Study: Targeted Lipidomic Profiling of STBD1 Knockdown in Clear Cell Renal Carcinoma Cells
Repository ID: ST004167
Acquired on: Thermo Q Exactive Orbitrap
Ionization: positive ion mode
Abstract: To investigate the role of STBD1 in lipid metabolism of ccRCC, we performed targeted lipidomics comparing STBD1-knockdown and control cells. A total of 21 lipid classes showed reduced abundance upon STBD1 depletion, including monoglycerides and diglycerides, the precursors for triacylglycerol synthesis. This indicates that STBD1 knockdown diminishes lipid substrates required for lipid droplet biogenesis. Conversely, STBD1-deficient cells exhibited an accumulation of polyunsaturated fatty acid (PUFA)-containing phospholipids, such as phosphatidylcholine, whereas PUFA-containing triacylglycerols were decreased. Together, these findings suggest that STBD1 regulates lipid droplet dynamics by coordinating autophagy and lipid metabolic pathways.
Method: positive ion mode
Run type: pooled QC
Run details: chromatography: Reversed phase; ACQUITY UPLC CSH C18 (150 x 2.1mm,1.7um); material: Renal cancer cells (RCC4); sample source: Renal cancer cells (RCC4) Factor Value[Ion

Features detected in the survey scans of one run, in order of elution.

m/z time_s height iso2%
839.698 706 5.6e4 -
820.663 707 4.0e5 16
1220.347 707 2.0e5 96
798.682 707 1.6e5 -
1122.788 707 1.1e5 -
771.639 707 1.1e5 -
906.618 707 1.1e5 -
552.572 707 5.8e4 -
932.633 707 5.4e4 -
756.633 707 4.2e4 -
786.637 707 4.2e4 -
636.629 707 3.9e4 -
550.629 709 5.1e5 -
601.518 709 5.5e4 -
686.440 710 4.0e4 -
974.751 712 7.6e5 22
996.733 712 7.3e5 21
704.617 712 2.8e5 -
637.661 712 2.5e5 -
656.596 712 1.1e5 -
674.606 712 9.0e4 -
602.588 714 4.4e5 -
620.598 714 3.8e5 -
651.554 714 3.5e5 -
650.644 714 2.5e5 -
698.255 714 2.0e5 33
664.625 714 1.7e5 -
634.614 714 1.3e5 -
576.572 715 8.2e5 -
648.629 715 7.3e5 -
594.582 715 6.0e5 -
948.735 715 5.3e5 -
970.718 715 3.5e5 -
890.623 715 1.8e5 33
748.585 715 1.5e5 -
776.608 715 1.5e5 -
624.629 715 1.3e5 -
762.638 715 9.0e4 -
681.687 715 6.5e4 -
428.385 715 4.8e4 -
264.268 715 4.8e4 -
293.211 715 4.3e4 -
298.246 715 4.2e4 -
731.715 715 3.9e4 -
868.680 717 3.4e5 19
854.720 717 3.1e5 -
900.651 717 2.6e5 -
776.809 717 8.2e4 -
237.185 717 4.5e4 -
712.609 717 4.2e4 -
408.368 717 3.7e4 -
604.603 718 6.2e5 -
1616.324 718 5.9e5 68
677.570 718 4.0e5 -
622.614 718 3.8e5 -
828.706 718 1.2e5 -
388.908 718 8.9e4 -
466.498 718 7.4e4 -
885.785 718 6.2e4 -
459.249 718 5.0e4 -
313.237 718 4.8e4 -
1620.337 718 4.7e4 -
473.265 718 4.7e4 -
800.618 720 8.5e5 16
822.627 720 4.9e5 31
874.634 720 1.7e5 -
1452.256 720 1.5e5 -
744.591 720 1.4e5 -
864.607 720 1.2e5 -
986.752 720 9.1e4 -
788.653 720 7.8e4 -
894.696 720 7.2e4 -
633.582 720 6.6e4 -
826.668 720 5.8e4 -
890.661 720 5.4e4 -
1361.865 720 4.2e4 -
474.286 720 3.7e4 -
669.665 722 4.3e5 -
796.583 722 2.2e5 -
690.651 722 1.8e5 -
684.570 722 1.7e5 -
772.239 722 1.4e5 -
704.667 722 1.2e5 -
818.564 722 1.0e5 -
1008.732 722 8.8e4 -
747.734 722 8.5e4 -
783.609 722 5.4e4 -
355.284 722 5.2e4 -
777.812 722 4.7e4 -
1339.883 722 4.0e4 -
837.682 723 6.8e5 15
687.657 723 1.6e5 -
858.681 723 1.5e5 -
844.580 723 9.8e4 -
905.670 723 9.0e4 -
694.568 723 6.3e4 -
540.448 723 4.7e4 -
853.654 723 3.8e4 -
602.588 725 3.4e5 -
620.599 725 3.1e5 -
960.736 725 2.0e5 -
982.718 725 2.0e5 -
658.554 725 6.7e4 -
812.669 725 6.0e4 -
789.686 726 4.1e5 11
779.512 726 1.9e5 20
826.633 726 9.2e4 -
407.333 726 6.4e4 -
703.585 726 5.1e4 -
675.533 728 7.7e4 -
537.609 728 7.2e4 -
767.604 728 5.7e4 -
691.508 728 4.2e4 -
605.513 730 2.0e5 -
640.625 730 9.8e4 -
827.703 730 7.6e4 -
669.544 731 4.3e5 12
685.518 731 1.1e5 -
664.589 731 9.0e4 -
563.625 731 4.6e4 -
631.529 733 2.4e5 9
1199.815 733 6.4e4 -
647.502 733 5.3e4 -
1177.834 733 5.0e4 -
649.698 735 7.9e4 -
1162.821 735 7.8e4 -
1184.803 735 6.2e4 -
657.544 736 1.2e5 -
996.311 736 5.0e4 -
998.311 736 5.0e4 -
694.612 736 4.3e4 -
850.654 738 4.4e5 -
618.580 738 4.4e5 -
668.656 738 2.9e5 -
644.596 738 2.7e5 -
801.686 738 2.3e5 17
622.614 738 2.2e5 -
935.707 738 8.4e4 -
823.669 738 8.3e4 -
1227.777 738 7.1e4 -
894.638 738 5.0e4 -
876.688 738 4.1e4 -
596.598 740 3.7e5 -
632.634 740 3.0e5 -
1118.794 740 2.9e5 -
677.548 740 1.8e5 -
683.682 740 1.4e5 -
852.653 740 9.7e4 -
974.751 740 6.9e4 -
624.629 741 5.7e5 -
745.596 741 2.3e5 -
740.641 741 1.1e5 -
688.621 743 3.2e5 -
800.653 743 1.5e5 -
856.679 743 1.2e5 -
283.226 743 1.1e5 -
338.093 743 9.7e4 -
263.237 743 4.3e4 -
833.324 745 8.4e5 -
834.322 745 7.2e5 -
833.176 745 6.9e5 -
831.242 745 4.3e5 -
355.069 745 3.9e5 -
208.056 745 3.4e5 -
817.213 745 3.4e5 71
208.306 745 3.4e5 -
648.629 745 3.0e5 -
846.256 745 2.8e5 44
208.556 745 1.7e5 -
670.611 745 1.6e5 -
815.216 745 1.3e5 -
830.258 745 1.3e5 -
816.214 745 1.3e5 -
207.935 745 1.2e5 -
208.182 745 1.1e5 -
829.274 745 1.1e5 -
311.221 745 1.1e5 -
635.681 745 1.0e5 -
425.197 745 8.9e4 -
831.669 745 8.7e4 -
424.897 745 7.2e4 -
389.409 745 7.0e4 -
279.159 745 5.7e4 -
264.195 745 5.5e4 -
634.614 746 4.6e5 -
453.229 746 4.3e5 -
616.603 746 4.1e5 -
439.213 746 2.3e5 -
226.951 746 2.2e5 -
718.631 746 2.1e5 -
352.108 746 1.7e5 -
678.640 746 1.1e5 -
362.926 746 8.8e4 -
216.923 746 8.6e4 -
430.914 746 6.6e4 -
600.469 746 6.5e4 -
229.143 746 6.1e4 -
767.656 746 5.0e4 -
276.196 746 4.8e4 -
805.652 746 4.7e4 -
846.678 748 6.8e5 18
824.698 748 1.8e5 -
806.687 748 1.3e5 -
695.560 748 1.2e5 -
630.580 749 1.9e5 -
1295.367 749 1.4e5 -
814.633 749 8.4e4 -
590.588 749 8.4e4 -
644.596 749 5.1e4 -
239.225 749 4.0e4 -
780.672 751 3.0e5 15
669.544 751 1.4e5 -
1001.770 751 9.9e4 -
618.619 751 7.5e4 -
636.629 751 4.7e4 -
679.586 753 7.8e5 -
798.683 753 6.1e5 15
852.690 753 3.4e5 18
830.710 753 2.0e5 -
780.589 753 1.5e5 -
1022.749 753 1.4e5 -
771.611 753 9.9e4 -
802.571 753 8.9e4 -
668.656 753 8.4e4 -
639.592 753 7.7e4 -
596.598 753 4.5e4 -
686.440 753 4.1e4 -
758.606 754 5.5e5 -
777.656 754 1.2e5 -
682.613 754 9.1e4 -
797.627 754 5.8e4 -
776.808 754 5.6e4 -
660.591 754 5.4e4 -
798.635 754 5.0e4 -
810.600 754 4.3e4 -
956.741 756 7.2e5 20
632.635 756 5.5e5 -
1064.721 756 2.9e5 21
650.645 756 2.6e5 -
1054.692 756 1.8e5 -
721.573 756 1.6e5 -
437.194 756 8.9e4 -
824.649 756 7.9e4 -
1081.710 756 5.7e4 -
1058.702 756 5.3e4 -
918.694 756 4.1e4 -
577.517 758 6.4e5 -
656.596 758 2.3e5 -
663.713 758 2.2e5 -
508.546 758 1.5e5 -
705.601 758 8.9e4 -
269.247 758 4.4e4 -
603.533 759 4.0e5 -
1174.056 759 2.7e5 -
1200.072 759 1.3e5 36
537.524 759 4.8e4 -
474.286 759 3.6e4 -
802.669 761 4.3e5 13
1138.820 761 3.5e5 -
619.612 761 3.1e5 -
720.734 761 2.5e5 -
776.653 761 2.2e5 -
1160.801 761 2.2e5 22
755.503 761 1.1e5 -
706.718 761 8.8e4 -
300.145 761 8.7e4 -
813.685 761 6.9e4 -
888.677 761 6.6e4 -
618.528 761 5.5e4 -
283.190 761 5.4e4 -
621.666 761 5.2e4 -
878.701 761 4.9e4 -
749.625 761 4.8e4 -
720.590 761 4.6e4 -
280.235 761 4.2e4 -
298.246 761 3.9e4 -
846.623 761 3.6e4 -
614.573 762 7.9e5 8
874.654 762 6.4e5 18
760.622 762 4.8e5 12
313.274 762 4.8e5 -
341.305 762 4.0e5 -
677.486 762 3.2e5 41
288.922 762 2.2e5 -
679.563 762 2.1e5 -
681.499 762 1.8e5 -
749.485 762 1.7e5 -
294.952 762 1.2e5 -
652.660 762 1.1e5 -
653.549 762 1.0e5 -
704.506 762 1.0e5 -
703.627 762 9.8e4 -
597.546 762 7.3e4 -
436.445 762 7.0e4 -
739.483 762 6.9e4 -
817.473 762 6.7e4 -
689.644 762 6.4e4 -
790.560 762 6.3e4 -
228.196 762 6.2e4 -
754.655 762 6.1e4 -
663.536 762 6.1e4 -
754.619 762 5.9e4 -
367.321 762 5.6e4 -
255.195 762 5.3e4 -
646.610 762 5.1e4 -
900.671 762 4.9e4 -
369.352 762 4.9e4 -
755.659 762 4.8e4 -
734.606 762 4.7e4 -
745.475 762 4.7e4 -
710.515 762 4.6e4 -
778.660 762 4.5e4 -
563.540 762 4.1e4 -
804.585 762 3.9e4 -
640.588 764 2.2e5 -
841.717 764 2.1e5 -
896.638 764 1.8e5 23
784.622 764 1.3e5 -
828.685 764 1.3e5 -
782.604 764 1.0e5 -
871.882 764 7.5e4 -
918.618 764 7.1e4 -
605.552 764 5.2e4 -
732.553 764 4.1e4 -
527.435 764 4.0e4 -
1242.083 765 2.7e5 34
721.596 765 2.3e5 13
850.670 765 6.3e4 -
629.549 765 6.2e4 -
420.885 765 3.8e4 -
671.559 767 8.1e5 12
679.587 767 1.1e5 -
893.634 767 9.8e4 -
666.604 767 9.3e4 -
339.290 767 8.9e4 -
713.531 767 8.7e4 -
818.664 767 8.5e4 -
895.641 767 6.6e4 -
703.502 767 5.3e4 -
352.898 767 4.5e4 -
870.696 769 7.2e5 17
661.518 769 4.2e5 -
838.686 769 4.0e5 -
658.612 769 2.0e5 -
848.694 769 2.0e5 -
636.630 769 1.5e5 -
1268.099 769 1.5e5 -
905.671 769 1.4e5 -
892.678 769 1.3e5 -
973.659 769 4.5e4 -
350.267 769 3.9e4 -
772.275 770 1.8e5 52
844.680 772 4.4e5 -
655.687 772 1.4e5 -
920.711 772 7.4e4 -
617.599 772 7.2e4 -
822.678 774 5.7e5 16
800.699 774 2.2e5 -
717.647 774 8.5e4 -
638.644 774 5.4e4 -
786.637 774 4.6e4 -
812.790 774 3.8e4 -
960.666 774 3.8e4 -
846.257 775 1.6e5 59
866.662 775 8.6e4 -
702.638 775 8.4e4 -
976.766 777 8.3e5 23
692.667 777 7.8e5 -
686.585 777 7.6e5 14
749.750 777 7.0e5 15
735.734 777 6.5e5 -
998.748 777 6.4e5 17
838.715 777 5.9e5 -
706.682 777 4.7e5 -
820.703 777 3.5e5 -
732.648 777 2.5e5 -
652.661 777 1.8e5 -
721.718 777 1.6e5 -
612.609 777 1.5e5 -
654.616 777 1.4e5 -
653.663 777 1.3e5 -
728.569 777 1.0e5 -
876.667 777 1.0e5 -
662.644 777 8.1e4 -
647.646 777 6.9e4 -
699.714 777 6.3e4 -
908.652 777 5.7e4 -
1509.321 777 5.0e4 -
733.752 777 4.1e4 -
679.585 779 1.1e5 -
705.601 779 1.0e5 -
773.655 779 7.1e4 -
460.270 779 5.7e4 -
239.149 779 5.1e4 -
516.333 779 4.7e4 -
473.265 779 4.3e4 -
828.648 780 8.0e5 14
1292.218 780 7.1e5 -
1482.301 780 4.7e5 59
660.569 780 1.4e5 -
